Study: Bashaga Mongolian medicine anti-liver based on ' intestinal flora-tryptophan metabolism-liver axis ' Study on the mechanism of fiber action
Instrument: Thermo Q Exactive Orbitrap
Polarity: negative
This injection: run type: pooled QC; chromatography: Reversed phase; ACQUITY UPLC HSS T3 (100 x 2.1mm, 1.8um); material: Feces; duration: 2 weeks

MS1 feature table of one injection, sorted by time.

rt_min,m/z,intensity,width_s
7.47,676.3037,4.5e4,9
7.47,340.8545,4.3e4,42
7.47,431.3165,4.1e4,33
7.47,447.3480,3.8e4,28
7.47,197.7978,3.8e4,13
7.47,519.3322,3.4e4,37
7.51,471.3116,4.3e5,9
7.51,580.3277,1.6e5,18
7.51,291.1966,1.5e5,9
7.51,466.2938,9.1e4,9
7.51,557.2740,9.0e4,11
7.51,477.3221,7.8e4,52
7.51,229.9156,5.5e4,44
7.51,244.8966,5.5e4,41
7.51,660.5135,4.9e4,18
7.51,505.3171,3.7e4,11
7.51,375.2117,3.3e4,13
7.51,478.3617,3.2e4,26
7.51,208.9358,3.2e4,20
7.51,467.2791,2.9e4,37
7.51,241.8859,2.9e4,18
7.51,497.3486,2.5e4,22
7.51,188.9411,2.5e4,31
7.55,473.3276,1.5e5,11
7.55,537.2891,1.5e5,18
7.55,507.3322,9.0e4,18
7.55,314.8175,8.0e4,33
7.55,361.2386,7.5e4,15
7.55,477.3065,7.3e4,20
7.55,522.3348,5.8e4,13
7.55,517.3153,5.3e4,15
7.55,341.8361,4.4e4,26
7.55,241.9113,3.4e4,24
7.55,205.9226,3.3e4,37
7.55,519.1353,3.1e4,13
7.55,225.1493,2.9e4,22
7.55,567.3891,2.6e4,22
7.55,184.9015,2.5e4,28
7.55,457.2964,2.4e4,22
7.55,309.8564,2.4e4,41
7.58,481.3538,1.5e5,11
7.58,180.8988,1.4e5,120
7.58,425.2311,9.2e4,11
7.58,420.8410,4.6e4,57
7.58,463.3792,4.5e4,22
7.58,299.2591,3.7e4,11
7.58,296.8512,3.6e4,26
7.58,185.9254,3.3e4,54
7.62,429.2971,3.7e5,11
7.62,395.1526,2.6e5,9
7.62,313.2386,1.7e5,9
7.62,251.1651,9.4e4,17
7.62,523.3638,6.7e4,98
7.62,425.2703,6.6e4,7
7.62,458.0667,6.4e4,13
7.62,100.9521,5.2e4,79
7.62,191.1070,3.6e4,50
7.62,138.9057,3.5e4,33
7.62,192.9320,3.2e4,48
7.62,532.1031,3.1e4,11
7.62,425.2912,2.7e4,24
7.62,138.0185,2.4e4,31
7.66,543.3904,3.6e5,7
7.66,501.3222,1.3e5,11
7.66,483.3117,1.1e5,9
7.66,546.2817,1.1e5,9
7.66,581.3322,9.4e4,22
7.66,563.2713,6.9e4,7
7.66,199.8861,6.6e4,139
7.66,529.3014,6.0e4,9
7.66,232.8584,5.6e4,39
7.66,225.9262,5.2e4,31
7.66,343.2491,3.7e4,11
7.66,550.3228,3.0e4,35
7.66,287.7984,3.0e4,24
7.66,625.4668,2.9e4,26
7.66,316.8145,2.6e4,26
7.69,601.2469,1.7e5,9
7.69,578.2188,1.6e5,11
7.69,624.3517,1.5e5,9
7.69,433.3325,1.4e5,11
7.69,576.3330,1.1e5,9
7.69,219.8449,9.1e4,31
7.69,407.2803,2.4e4,11
7.69,328.0523,2.4e4,30
7.73,536.2084,3.0e5,7
7.73,504.2709,1.7e5,7
7.73,725.3960,1.6e5,9
7.73,521.2605,1.1e5,9
7.73,277.1446,3.6e4,20
7.73,521.2938,3.5e4,9
7.73,555.2405,2.8e4,11
7.77,683.3855,2.6e5,9
7.77,540.3020,9.7e4,9
7.77,209.9485,9.0e4,41
7.77,549.3200,7.5e4,35
7.77,215.8680,7.4e4,39
7.77,221.8420,6.6e4,35
7.77,217.8652,5.5e4,33
7.77,493.3537,5.4e4,37
